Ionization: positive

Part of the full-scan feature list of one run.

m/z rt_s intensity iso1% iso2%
573.452 983 1.5e2 - -
496.460 984 1.5e2 - -
837.559 984 1.4e2 - -
468.399 985 1.7e2 - -
556.439 985 1.4e2 - -
538.508 985 2.2e2 - -
586.481 985 1.6e2 - -
832.604 986 2.3e2 - -
582.572 986 1.6e2 - -
560.493 986 1.5e2 - -
634.593 986 1.5e2 - -
837.569 986 1.5e2 - -
532.465 986 1.4e2 - -
572.452 987 2.2e2 - -
788.580 987 2.8e2 54 31
496.464 987 1.4e2 - -
614.476 988 1.8e2 - -
793.537 988 1.4e2 - -
744.555 989 3.6e2 53 33
749.510 989 1.6e2 49 -
454.376 990 1.7e2 - -
568.558 990 1.7e2 - -
700.534 990 4.1e2 48 -
536.498 990 2.0e2 - -
538.514 990 2.0e2 - -
447.308 991 2.2e2 41 -
586.481 991 1.6e2 - -
608.589 991 1.6e2 - -
101.069 992 4.3e2 - -
656.513 992 4.2e2 47 -
702.533 992 1.5e2 - -
579.535 992 1.4e2 - -
600.489 992 1.6e2 - -
484.372 993 2.6e2 - -
482.414 993 2.0e2 - -
560.499 993 1.4e2 - -
612.489 995 4.1e2 49 61
570.450 995 2.3e2 50 -
588.519 995 1.5e2 - -
617.455 995 1.5e2 - -
610.163 995 1.4e3 60 45
573.428 995 2.0e2 - -
624.180 996 2.1e2 - -
524.460 996 3.8e2 52 -
568.464 996 3.6e2 54 -
526.416 996 1.8e2 - -
608.574 996 1.8e2 - -
590.541 997 1.9e2 - -
529.405 997 2.2e2 - -
485.370 997 2.0e2 39 -
454.374 997 1.6e2 - -
441.350 999 1.5e2 - -
391.270 1000 1.7e3 - -
392.278 1000 6.0e2 - -
413.256 1000 4.8e2 31 -
149.022 1000 4.4e2 - -
803.516 1000 2.7e2 60 20
279.155 1000 2.3e2 - -
556.432 1001 1.5e2 - -
393.292 1001 2.8e2 - -
371.303 1002 2.7e2 29 -
608.587 1002 1.7e2 - -
526.412 1003 1.6e2 - -
632.579 1003 1.5e2 - -
560.494 1003 1.4e2 - -
482.416 1004 2.0e2 - -
600.492 1004 1.8e2 - -
401.278 1004 1.7e2 - -
594.571 1006 2.2e2 - -
586.479 1006 1.5e2 - -
551.501 1008 1.5e2 - -
604.558 1009 1.8e2 - -
563.498 1009 1.4e2 - -
658.496 1010 2.0e2 - -
440.348 1010 2.4e2 - -
604.551 1010 2.1e2 - -
454.369 1010 1.7e2 - -
536.148 1012 1.0e3 55 40
574.508 1012 1.6e2 - -
560.492 1012 1.5e2 - -
510.486 1012 1.5e2 - -
636.606 1012 1.5e2 - -
572.451 1014 2.1e2 - -
602.538 1014 1.6e2 - -
607.564 1014 1.5e2 - -
538.511 1015 2.0e2 - -
590.541 1016 2.0e2 - -
563.487 1016 1.8e2 - -
579.532 1016 1.4e2 - -
588.529 1016 1.5e2 - -
634.602 1017 1.8e2 - -
551.496 1017 1.4e2 - -
764.502 1017 1.8e2 - -
702.190 1019 1.3e3 68 53
716.205 1019 3.4e2 63 -
338.310 1021 2.5e3 - -
339.333 1021 1.6e3 - -
675.652 1021 1.4e3 54 -
338.779 1021 5.3e2 - -
338.864 1021 4.4e2 - -
